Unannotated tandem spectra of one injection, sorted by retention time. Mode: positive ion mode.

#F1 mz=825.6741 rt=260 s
[(117.0929 4) / (175.1330 6) / (184.0726 2) / (233.1722 7) / (291.2083 2) / (349.2614 5) / (541.3959 100) / (807.5340 2) / (808.6524 26) / (825.6721 52)]

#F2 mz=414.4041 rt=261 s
[(59.0626 100) / (232.9851 36) / (233.9866 32) / (271.1558 19) / (293.0051 17) / (293.9982 9) / (301.1369 11) / (302.1506 25) / (397.4004 16) / (414.4099 49)]

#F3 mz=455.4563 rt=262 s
[(59.0633 9) / (100.1132 27) / (149.0259 8) / (232.9757 15) / (340.2942 11) / (356.3514 25) / (397.3252 100) / (414.2699 42) / (420.2732 14) / (455.4572 24)]

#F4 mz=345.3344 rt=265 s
[(55.0583 5) / (59.0622 35) / (89.0635 3) / (138.9701 4) / (181.0139 13) / (195.0342 4) / (199.0305 9) / (216.0299 10) / (262.9830 24) / (328.0860 100)]

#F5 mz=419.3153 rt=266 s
[(71.0870 36) / (85.1013 25) / (127.1471 15) / (149.0254 100) / (159.1150 8) / (275.1659 25) / (293.1760 14) / (314.9922 48) / (384.3314 8) / (419.3102 98)]

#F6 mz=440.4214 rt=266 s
[(59.0628 100) / (100.1101 31) / (241.1512 5) / (352.3484 19) / (423.2688 21) / (440.4200 85)]

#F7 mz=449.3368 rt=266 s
[(59.0632 100) / (116.9659 13) / (195.0352 19) / (244.8307 8) / (330.9261 8) / (359.2018 6) / (368.3329 17) / (388.9781 6) / (414.3457 7) / (431.0247 7)]

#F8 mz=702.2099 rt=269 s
[(223.0659 18) / (267.0008 13) / (281.0514 20) / (297.0770 10) / (341.0165 28) / (355.0706 53) / (371.1016 41) / (429.0915 24) / (445.1231 38) / (702.2193 100)]

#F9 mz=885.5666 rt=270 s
[(385.2745 100) / (386.2778 97) / (600.4521 3) / (601.4385 6) / (696.5087 2) / (832.5033 3) / (850.5081 14) / (850.5409 3) / (868.5200 36) / (868.7048 2)]

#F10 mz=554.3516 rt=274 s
[(217.0180 100) / (355.0685 3) / (360.3223 7) / (371.1055 2) / (554.3525 28)]

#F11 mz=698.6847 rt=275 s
[(360.3244 100) / (361.3275 96)]

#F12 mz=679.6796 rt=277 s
[(59.0629 10) / (305.3150 13) / (323.3274 9) / (338.3481 17) / (339.3454 68) / (340.3522 100) / (341.1064 9) / (341.3535 73) / (342.0901 12) / (679.6827 35)]

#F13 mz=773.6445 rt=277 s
[(184.0736 14) / (376.2904 14) / (394.3008 3) / (419.3184 7) / (436.3086 100)]

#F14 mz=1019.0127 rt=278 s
[(343.3484 4) / (344.3500 100) / (681.6804 79) / (1019.0219 14)]

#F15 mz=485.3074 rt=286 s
[(112.9877 4) / (351.2584 100) / (369.2740 6) / (425.3001 16)]

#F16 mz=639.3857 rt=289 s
[(279.1152 7) / (335.1780 8) / (336.1814 10) / (453.1227 9) / (454.1263 13) / (509.1855 21) / (510.1878 37) / (565.2479 9) / (566.2499 40) / (622.3109 100)]

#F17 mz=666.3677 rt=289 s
[(335.1773 2) / (433.1568 2) / (453.1241 3) / (509.1842 10) / (565.2502 7) / (621.3118 90) / (664.2413 2) / (666.3676 100)]

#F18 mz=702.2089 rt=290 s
[(281.0515 19) / (341.0187 27) / (355.0700 64) / (371.1013 58) / (429.0873 36) / (445.1205 40) / (643.2918 26) / (644.2959 15) / (667.1847 17) / (702.2131 100)]

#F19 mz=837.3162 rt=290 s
[(217.0172 17) / (217.1044 5) / (643.2924 81) / (652.5236 2) / (719.2888 2) / (834.6293 3) / (837.3173 100)]

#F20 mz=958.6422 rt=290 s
[(335.1806 3) / (509.1862 9) / (565.2490 11) / (621.3116 100) / (958.6411 46)]

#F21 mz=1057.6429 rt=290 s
[(509.1895 5) / (510.1818 5) / (566.2483 7) / (621.3076 78) / (622.3135 100) / (638.3310 31) / (639.3416 30) / (643.2924 9) / (720.4163 37) / (1057.6451 26)]

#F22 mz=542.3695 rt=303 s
[(225.0043 39) / (235.0298 18) / (240.9981 8) / (253.0370 16) / (495.2990 13) / (507.3344 100) / (524.3575 10) / (525.3605 8) / (525.3856 11) / (542.3708 76)]

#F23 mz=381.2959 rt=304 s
[(105.0744 5) / (116.9678 4) / (133.1015 17) / (195.0369 9) / (213.1752 4) / (238.9979 4) / (245.2266 100) / (260.9556 6) / (303.9762 8) / (363.3069 8)]

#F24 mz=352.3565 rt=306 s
[(93.0708 12) / (116.9661 16) / (146.8690 33) / (148.8879 35) / (195.0413 17) / (232.9827 89) / (250.9923 15) / (293.0049 20) / (335.3216 27) / (352.3562 100)]

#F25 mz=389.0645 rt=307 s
[(116.9686 30) / (134.9784 4) / (152.9895 2) / (195.0367 100) / (371.0554 19) / (389.0667 6)]

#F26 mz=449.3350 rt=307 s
[(59.0621 100) / (116.9700 36) / (195.0386 37) / (255.0016 55) / (262.8326 27) / (273.0170 28) / (330.9304 55) / (368.3360 26) / (388.9912 24) / (431.0193 25)]

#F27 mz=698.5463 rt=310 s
[(385.2944 33) / (469.3806 100) / (515.4630 67) / (519.3679 45) / (581.4340 35) / (581.4678 25) / (599.4497 64) / (639.4598 24) / (653.4571 25) / (698.5548 50)]

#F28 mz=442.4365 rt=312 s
[(59.0626 100) / (165.0904 4) / (442.4356 83)]

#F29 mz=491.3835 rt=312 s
[(59.0632 47) / (100.1152 9) / (117.0340 2) / (195.0371 14) / (456.3532 3) / (456.3633 14) / (456.3725 6) / (491.3866 100)]

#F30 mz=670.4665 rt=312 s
[(119.0850 21) / (239.2369 21) / (385.2964 51) / (501.3547 31) / (519.3680 76) / (652.5089 9) / (653.4012 11) / (653.4426 100) / (653.4817 7) / (670.4619 88)]

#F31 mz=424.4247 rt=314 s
[(59.0624 100) / (59.0703 32) / (89.0633 15) / (149.0230 50) / (165.0902 20) / (203.1067 31) / (239.1573 39) / (371.2229 18) / (407.3191 50) / (424.4276 53)]

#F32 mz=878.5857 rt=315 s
[(313.2758 2) / (314.2777 3) / (599.5028 13) / (600.5052 24) / (601.5139 100) / (649.5162 2) / (861.5429 21)]

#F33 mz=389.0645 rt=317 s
[(116.9682 29) / (134.9787 4) / (195.0364 100) / (371.0548 19) / (389.0668 6)]

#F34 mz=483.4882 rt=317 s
[(83.0897 11) / (100.1136 82) / (116.9707 6) / (195.0371 9) / (270.2794 13) / (284.1755 21) / (384.3827 90) / (425.3451 15) / (466.4045 19) / (483.4846 100)]

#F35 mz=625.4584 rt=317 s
[(149.0734 6) / (203.1813 5) / (237.0840 5) / (339.2887 24) / (401.3456 4) / (418.3723 11) / (431.0956 3) / (483.3593 3) / (495.3972 100) / (607.4494 43)]

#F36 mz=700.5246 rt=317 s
[(184.0741 6) / (264.2823 3) / (280.2621 22) / (282.2783 34) / (306.2794 25) / (308.2986 3) / (337.2802 2) / (438.2851 2) / (506.4281 4) / (700.5325 100)]

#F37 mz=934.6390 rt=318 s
[(471.2361 14) / (527.2987 24) / (581.2365 15) / (637.2986 21) / (675.3497 13) / (693.3611 30) / (731.4127 20) / (749.4240 43) / (805.4866 15) / (934.6347 100)]

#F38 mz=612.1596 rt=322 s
[(184.0729 45) / (207.0330 26) / (223.0625 33) / (281.0499 100) / (297.0827 68) / (355.0673 99) / (590.4512 34) / (595.1318 22) / (608.4686 40) / (612.1679 75)]

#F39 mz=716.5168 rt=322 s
[(184.0724 7) / (573.4886 100) / (601.5018 7) / (601.5397 3) / (631.4536 4) / (699.5028 13) / (716.5194 35)]

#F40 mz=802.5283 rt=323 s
[(184.0727 10) / (590.4544 5) / (608.4651 100)]

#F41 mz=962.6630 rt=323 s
[(571.3767 2) / (575.5022 23) / (575.5208 8) / (622.3137 7) / (637.2919 4) / (859.4395 4) / (904.5417 2) / (945.6244 10) / (962.6685 100)]

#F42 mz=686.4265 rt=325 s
[(184.0751 16) / (184.9677 12) / (195.0367 21) / (262.0517 100) / (429.0853 22) / (457.3841 76) / (545.4539 95) / (569.4368 36) / (587.4456 35) / (684.2473 23)]

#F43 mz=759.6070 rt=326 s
[(184.0730 37) / (574.4910 2) / (701.5590 100)]

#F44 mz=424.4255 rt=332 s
[(59.0630 100) / (149.0222 8) / (149.0978 2) / (230.2494 2) / (239.1495 11) / (407.2852 6) / (407.3542 4) / (424.4265 40)]

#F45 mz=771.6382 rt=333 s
[(184.0758 21) / (264.2709 23) / (474.4722 20) / (492.4760 48) / (573.5560 19) / (591.5539 30) / (654.5328 100) / (672.5405 67) / (753.6108 66) / (771.6408 76)]

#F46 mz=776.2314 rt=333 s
[(281.0517 17) / (341.0204 16) / (355.0718 43) / (371.1029 39) / (429.0900 21) / (445.1201 20) / (503.1093 14) / (591.5267 12) / (741.1959 16) / (776.2292 100)]

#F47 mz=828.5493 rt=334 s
[(184.0743 17) / (264.2710 2) / (549.5493 2) / (551.5021 51) / (634.4840 3) / (711.5974 9) / (713.6052 8) / (729.6110 2) / (811.5503 13) / (828.5537 100)]

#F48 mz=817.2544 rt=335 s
[(59.0625 11) / (184.0725 25) / (195.0329 5) / (636.6075 7) / (637.5880 12) / (655.6028 18) / (737.5598 14) / (737.6302 7) / (799.6453 15) / (817.2540 100)]

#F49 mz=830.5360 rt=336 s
[(184.0760 7) / (285.2412 6) / (286.2507 4) / (535.5083 6) / (536.5123 21) / (553.5243 6) / (554.5250 20) / (733.6014 37) / (750.5828 100) / (813.5628 22)]

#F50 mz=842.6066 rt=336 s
[(264.2686 8) / (530.5276 7) / (548.5388 20) / (566.5468 4) / (710.5927 100) / (728.6026 33) / (790.5479 3) / (808.5591 59) / (825.5817 3)]

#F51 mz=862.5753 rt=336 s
[(184.0756 3) / (585.5242 92) / (602.5166 4) / (602.5363 3) / (677.5482 100) / (710.5918 5) / (748.6194 3) / (802.4849 3) / (804.5554 33) / (845.5605 33)]

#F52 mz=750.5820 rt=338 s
[(184.0734 87) / (313.2798 17) / (371.0517 19) / (545.4641 14) / (565.5035 37) / (565.5361 19) / (567.4346 47) / (691.4351 100) / (692.5051 28) / (692.5365 13)]

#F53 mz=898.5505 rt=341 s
[(184.0735 12) / (638.5577 2) / (704.5209 100) / (898.5591 32)]

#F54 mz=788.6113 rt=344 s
[(184.0734 14) / (602.5238 2) / (603.5326 100) / (730.5345 37) / (788.6023 41)]

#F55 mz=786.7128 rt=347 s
[(184.0736 4) / (367.3367 6) / (385.3459 4) / (601.5184 100)]

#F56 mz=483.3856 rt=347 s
[(61.0106 2) / (99.0272 2) / (117.0371 31) / (143.0896 1) / (199.1155 4) / (311.3116 2) / (409.3469 11) / (409.3668 3) / (466.4496 2) / (483.3841 100)]

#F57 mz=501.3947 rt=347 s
[(117.0375 34) / (123.1168 3) / (143.0837 4) / (199.1115 3) / (341.3064 33) / (341.3306 5) / (409.3517 19) / (427.3520 6) / (483.3831 100) / (501.3927 27)]

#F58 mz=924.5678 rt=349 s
[(184.0733 11) / (341.3032 2) / (627.5241 5) / (730.5366 100) / (924.5631 28)]

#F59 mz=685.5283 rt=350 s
[(59.0624 4) / (119.0862 4) / (429.0818 2) / (497.4131 24) / (544.4772 1) / (609.4636 11) / (627.4747 9) / (668.4593 18) / (683.3320 2) / (685.5285 100)]

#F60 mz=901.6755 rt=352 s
[(184.0712 31) / (601.5176 37) / (602.5104 63) / (603.5314 83) / (604.5381 37) / (624.4955 59) / (624.5175 50) / (707.5347 100) / (788.5496 42) / (814.5491 43)]

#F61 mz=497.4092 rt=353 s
[(132.0464 2) / (149.0742 8) / (184.0765 2) / (268.2304 1) / (349.3508 4) / (378.3752 5) / (403.3573 5) / (420.3832 20) / (479.3257 3) / (497.4136 100)]

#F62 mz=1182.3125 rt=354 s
[(577.5169 2) / (603.5346 86) / (604.5370 10) / (627.5301 2) / (788.5424 100) / (789.5474 11) / (812.5410 2)]

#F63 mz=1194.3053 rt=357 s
[(603.5331 82) / (604.5386 9) / (627.5338 41) / (628.5344 6) / (647.5006 3) / (788.5427 100) / (789.5426 9) / (810.5335 3) / (812.5417 57) / (813.5493 8)]

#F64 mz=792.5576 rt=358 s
[(184.0739 15) / (603.5345 64) / (605.5404 4) / (606.5469 3) / (607.5477 9) / (651.5343 5) / (775.5466 6) / (792.5546 100)]

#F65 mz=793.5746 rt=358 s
[(184.0731 26) / (185.0767 3) / (577.5214 3) / (603.5333 11) / (604.5374 100) / (608.5558 6) / (652.5378 9) / (776.5428 10)]

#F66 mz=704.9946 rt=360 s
[(86.0982 2) / (125.0004 5) / (184.0739 100) / (185.0770 19) / (686.5716 3)]

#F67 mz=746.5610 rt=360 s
[(184.0734 24) / (310.2749 18) / (339.2896 100) / (359.2571 6) / (361.2742 4) / (408.2504 8) / (506.2899 5) / (561.5283 11) / (603.5251 10) / (728.5522 7)]

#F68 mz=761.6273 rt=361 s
[(184.0735 47) / (185.0764 3) / (703.5743 100)]

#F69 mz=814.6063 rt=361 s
[(184.0739 6) / (627.5354 5) / (628.5383 6) / (629.5471 100) / (756.5522 31)]

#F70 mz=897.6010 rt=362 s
[(184.0734 17) / (637.5574 2) / (703.5734 100) / (782.6388 2) / (800.6406 2) / (897.5989 24)]

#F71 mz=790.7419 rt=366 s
[(184.0732 3) / (369.3525 100) / (386.3781 3) / (404.3891 35) / (591.5342 4) / (603.5326 11) / (604.5352 14) / (605.5417 85) / (649.5139 6)]

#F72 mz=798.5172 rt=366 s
[(184.0740 10) / (207.9991 13) / (369.3560 12) / (591.5250 10) / (600.5695 29) / (605.5402 20) / (613.5537 100) / (618.5849 34) / (657.5322 8) / (780.6390 92)]

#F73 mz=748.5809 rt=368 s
[(184.0733 19) / (340.2928 2) / (563.5392 72) / (607.5076 2) / (748.5757 100)]

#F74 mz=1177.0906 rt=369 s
[(369.3522 100) / (386.3770 4) / (404.3893 96) / (790.7432 41)]

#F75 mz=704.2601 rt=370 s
[(125.0005 3) / (184.0734 100) / (185.0758 14) / (282.2796 9) / (686.5671 3)]

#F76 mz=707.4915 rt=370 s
[(86.0983 4) / (125.0003 9) / (184.0739 100) / (184.9634 4) / (185.0764 42) / (497.3428 2) / (524.4736 2) / (705.2778 10)]

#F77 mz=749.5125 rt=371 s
[(184.0726 81) / (185.0764 7) / (469.2899 3) / (495.2895 3) / (521.3088 6) / (552.5142 3) / (563.5389 14) / (564.5423 100) / (607.5114 2) / (608.5121 21)]

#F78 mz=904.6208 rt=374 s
[(341.3056 6) / (627.5356 100) / (644.5942 3) / (732.5428 2) / (806.6465 9) / (824.6597 3) / (844.5112 2) / (887.5651 14)]

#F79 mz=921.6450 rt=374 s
[(626.5912 23) / (628.6025 7) / (644.5585 10) / (644.5977 29) / (806.5800 8) / (806.6472 100) / (824.6561 33) / (904.5961 6) / (904.6316 43) / (921.6401 14)]

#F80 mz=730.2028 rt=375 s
[(125.0002 4) / (184.0732 100) / (185.0762 10) / (308.2975 4) / (310.3109 3) / (712.5894 3)]

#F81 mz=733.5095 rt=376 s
[(86.0975 3) / (125.0001 6) / (184.0736 100) / (185.0764 39) / (731.2034 10)]

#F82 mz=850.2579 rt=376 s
[(281.0518 9) / (297.0789 8) / (341.0197 12) / (355.0691 46) / (371.1017 35) / (429.0971 16) / (445.1252 30) / (503.0988 10) / (815.2278 17) / (850.2487 100)]

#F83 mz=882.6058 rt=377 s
[(184.0735 3) / (605.5501 100) / (865.5782 14) / (882.6015 29)]

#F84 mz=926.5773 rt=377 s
[(184.0730 11) / (732.5530 100) / (926.5819 24)]

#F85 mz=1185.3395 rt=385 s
[(605.5497 80) / (606.5532 9) / (649.5180 3) / (790.5566 100) / (791.5622 12)]

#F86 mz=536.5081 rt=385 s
[(250.2528 7) / (262.2535 76) / (280.2646 9) / (281.0496 2) / (488.4928 3) / (500.4858 11) / (518.4940 100) / (536.5051 13)]

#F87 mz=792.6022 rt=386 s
[(605.5499 17) / (606.5530 24) / (607.5550 100) / (650.5201 3) / (651.5248 19)]

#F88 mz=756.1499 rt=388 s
[(184.0735 100) / (185.0782 13) / (262.2514 14) / (388.2577 13) / (558.5185 36) / (576.5281 15) / (576.5560 11) / (734.5497 13) / (738.5894 68) / (754.5364 22)]

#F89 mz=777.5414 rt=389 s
[(184.0741 4) / (388.2867 2) / (389.2757 7) / (478.3285 2) / (591.5396 7) / (592.5391 47) / (605.5498 22) / (636.5421 3) / (758.5820 2) / (777.5511 100)]

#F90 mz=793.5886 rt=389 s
[(184.0734 3) / (605.5486 4) / (606.5532 35) / (607.5555 28) / (608.5589 100) / (650.5237 4) / (651.5254 4) / (652.5283 20)]

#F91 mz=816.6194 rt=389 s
[(184.0736 15) / (631.5649 97) / (675.5342 21) / (758.5677 100)]

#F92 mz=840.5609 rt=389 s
[(184.0742 9) / (369.3355 2) / (655.5651 100) / (699.5333 52) / (782.5688 72) / (840.5661 99)]

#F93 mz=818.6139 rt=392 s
[(184.0725 19) / (185.0764 3) / (631.5647 11) / (632.5699 16) / (633.5721 85) / (675.5322 2) / (676.5389 6) / (677.5402 46) / (759.5719 13) / (760.5763 100)]

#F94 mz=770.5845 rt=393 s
[(184.0748 35) / (339.2927 8) / (341.3013 6) / (601.5184 22) / (608.5645 11) / (626.5217 6) / (627.5249 39) / (628.5309 24) / (629.5330 100) / (752.6030 5)]

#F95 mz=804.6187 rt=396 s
[(184.0737 17) / (605.5493 7) / (619.5657 53) / (746.5673 100)]

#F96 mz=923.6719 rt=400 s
[(264.2718 3) / (616.6105 5) / (628.6027 15) / (646.6128 18) / (664.6277 3) / (731.5926 5) / (808.6632 100) / (826.6777 30) / (888.6177 4) / (906.6326 35)]

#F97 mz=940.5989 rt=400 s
[(184.0729 10) / (628.6035 3) / (646.6120 4) / (746.5682 100) / (808.6622 18) / (826.6742 6) / (906.6293 10) / (940.5972 30)]

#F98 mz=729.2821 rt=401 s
[(184.0748 100) / (264.2675 33) / (265.2744 18) / (548.5319 28) / (549.5445 59) / (564.5265 18) / (566.5452 51) / (567.5477 85) / (711.5722 17) / (711.5928 18)]

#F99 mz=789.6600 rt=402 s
[(184.0741 29) / (604.5376 21) / (731.6058 100)]

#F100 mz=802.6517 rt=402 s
[(184.0731 6) / (546.5154 2) / (604.5995 6) / (617.5449 3) / (622.6099 11) / (640.6196 17) / (661.5609 2) / (726.5916 4) / (744.5878 21) / (802.6505 100)]

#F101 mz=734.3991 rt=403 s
[(86.0989 4) / (125.0017 9) / (184.0750 100) / (184.8521 3) / (184.9650 8) / (185.0744 5) / (185.1704 3) / (478.3292 5) / (496.3405 7) / (732.2150 15)]

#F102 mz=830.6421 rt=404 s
[(184.0742 20) / (264.2716 4) / (645.5782 100) / (647.5333 3) / (731.5991 3) / (743.5386 2) / (771.4860 3) / (772.5833 77)]

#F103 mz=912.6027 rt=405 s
[(184.0746 13) / (630.6188 4) / (636.6308 9) / (718.5735 100) / (792.6765 5) / (798.6810 8) / (832.6610 63) / (878.6329 6) / (895.6459 4) / (912.6136 35)]

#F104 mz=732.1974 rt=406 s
[(124.9996 3) / (184.0735 100) / (185.0762 8) / (590.5207 2) / (591.5250 4) / (713.5960 2) / (714.5978 2)]

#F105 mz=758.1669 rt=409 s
[(124.9998 3) / (184.0731 100) / (185.0779 4) / (339.2928 5) / (734.5614 2) / (737.5765 3) / (739.6094 2) / (740.6151 3) / (756.1599 2)]

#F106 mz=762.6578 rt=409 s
[(86.0977 3) / (124.9998 8) / (184.0729 100) / (185.0757 54) / (186.0775 33) / (497.3402 3) / (498.3452 2) / (760.1439 14)]

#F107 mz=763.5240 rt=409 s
[(124.9999 3) / (184.0736 100) / (185.0764 46) / (186.0778 34) / (187.0811 5) / (761.1460 6)]

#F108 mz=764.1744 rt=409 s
[(124.9992 5) / (184.0732 100) / (185.0764 39) / (186.0766 36) / (187.0811 5) / (750.5510 2) / (761.1319 3)]

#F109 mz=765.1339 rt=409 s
[(124.9997 5) / (184.0729 100) / (185.0763 54) / (186.0783 55) / (187.0823 18) / (585.5572 10) / (734.5593 4) / (760.5701 4) / (761.5854 5) / (762.1087 5)]

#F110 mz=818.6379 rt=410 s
[(184.0736 17) / (633.5806 6) / (677.5459 5) / (760.5842 100)]

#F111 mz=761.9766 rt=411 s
[(86.0979 4) / (125.0005 9) / (184.0737 100) / (185.0763 33) / (759.1461 5)]

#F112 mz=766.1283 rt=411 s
[(184.0738 100) / (185.0759 35) / (186.0794 42) / (187.0779 16) / (583.5319 14) / (586.5815 18) / (625.5214 82) / (748.6076 16) / (761.5807 35) / (762.5734 14)]

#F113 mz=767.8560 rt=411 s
[(184.0728 15) / (626.5239 23) / (627.5341 100) / (757.6279 2) / (758.5624 7) / (760.5815 12) / (760.6121 3)]

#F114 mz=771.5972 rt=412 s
[(184.0734 24) / (262.2531 6) / (263.2556 4) / (573.5396 18) / (591.5524 21) / (630.5431 7) / (723.4907 5) / (753.6039 58) / (760.5815 40) / (771.6079 100)]

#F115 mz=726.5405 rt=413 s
[(265.2526 4) / (290.2845 4) / (337.2738 44) / (339.2885 100) / (388.2605 79) / (390.2766 24) / (462.2977 18) / (585.5220 66) / (708.5312 8) / (726.5381 63)]

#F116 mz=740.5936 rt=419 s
[(264.2686 11) / (548.5458 4) / (560.5394 23) / (562.5535 4) / (577.5197 24) / (578.5441 8) / (585.5291 20) / (599.5036 22) / (697.4764 11) / (740.5985 100)]

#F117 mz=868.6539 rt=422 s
[(184.0732 12) / (683.5945 18) / (810.5987 100)]

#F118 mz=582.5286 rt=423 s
[(245.2273 2) / (263.2373 4) / (283.2259 4) / (285.2428 47) / (311.2581 42) / (337.2743 50) / (339.2892 5) / (547.4717 100) / (565.4830 9)]

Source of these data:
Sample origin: Mus musculus
Run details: strain: BKS (C57BLKS/J); treatment: high-fat diet (54% kcal lard); material: sciatic nerve; time: 36 weeks of age; method: QTOF positive mode; genotype: db/+ heterozygote
Title: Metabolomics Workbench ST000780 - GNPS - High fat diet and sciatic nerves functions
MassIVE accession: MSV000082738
